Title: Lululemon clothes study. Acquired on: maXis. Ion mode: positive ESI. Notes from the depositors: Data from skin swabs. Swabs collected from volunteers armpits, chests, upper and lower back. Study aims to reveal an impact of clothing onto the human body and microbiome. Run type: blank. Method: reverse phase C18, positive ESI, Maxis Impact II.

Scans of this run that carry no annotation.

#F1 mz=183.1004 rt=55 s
strong (>30%): 123.0444 123.0798 153.0239 159.9678 177.9789
medium (5-30%): 84.9427 109.0503 138.0656 141.9584 160.0020 165.1054 167.1022 173.0783 183.0981

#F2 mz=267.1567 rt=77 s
strong (>30%): 267.1585
medium (5-30%): 135.0829 226.9366

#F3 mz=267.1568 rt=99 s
strong (>30%): 171.1065 248.9086 267.1566
medium (5-30%): 138.1363 149.1397 167.1054 209.1224 233.1123 233.1609

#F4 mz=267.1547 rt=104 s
strong (>30%): 267.1566
medium (5-30%): 139.1165 179.1041 191.1771 205.1900 207.0696 211.9978 214.9745 215.1848 220.9931 231.1311 239.0577 241.0664 248.0894 249.1471 251.1287 251.1698 265.1386

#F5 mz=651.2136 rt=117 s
strong (>30%): 337.1023 338.1058
medium (5-30%): 220.0208 225.0742 278.9270 305.9640 337.0705 337.6863 338.4187 365.1352 388.9803 420.9222 432.1338 590.0792 592.3986
weak (<5%): 491.7923

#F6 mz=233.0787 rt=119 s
strong (>30%): 233.0790
medium (5-30%): 151.1090 157.0839 181.1194 195.0934 198.1567 215.1265 216.9090 217.1379 222.7612
weak (<5%): 114.9516 134.0291 200.0028

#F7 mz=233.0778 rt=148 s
strong (>30%): 233.0786
medium (5-30%): 101.0529 173.0820 194.0853 215.1707 219.0558

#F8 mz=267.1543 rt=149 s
strong (>30%): 267.1576
medium (5-30%): 107.0862 111.0839 153.1332 177.0953 189.1148 197.1324 249.1485 265.0776
weak (<5%): 222.2567 258.7927

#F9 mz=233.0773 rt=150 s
strong (>30%): 233.0795
medium (5-30%): 215.0538 217.1118 217.1470 231.0347

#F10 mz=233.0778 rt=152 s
strong (>30%): 233.0751
medium (5-30%): 105.0390 176.0970 197.0478 215.2021

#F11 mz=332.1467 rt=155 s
strong (>30%): 149.0572
medium (5-30%): 133.9664 149.0251 150.0641 173.0942 195.0955 219.1667 241.0811 267.1521 294.8963 297.2127 312.2330 315.1782 317.9029
weak (<5%): 169.7956

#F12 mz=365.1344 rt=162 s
strong (>30%): 365.1373
medium (5-30%): 101.0667 117.0902 161.0877 168.0620 175.0312 182.1178 184.1093 206.1183 221.1206 223.1270 261.0879 264.2477 331.1885 351.2350
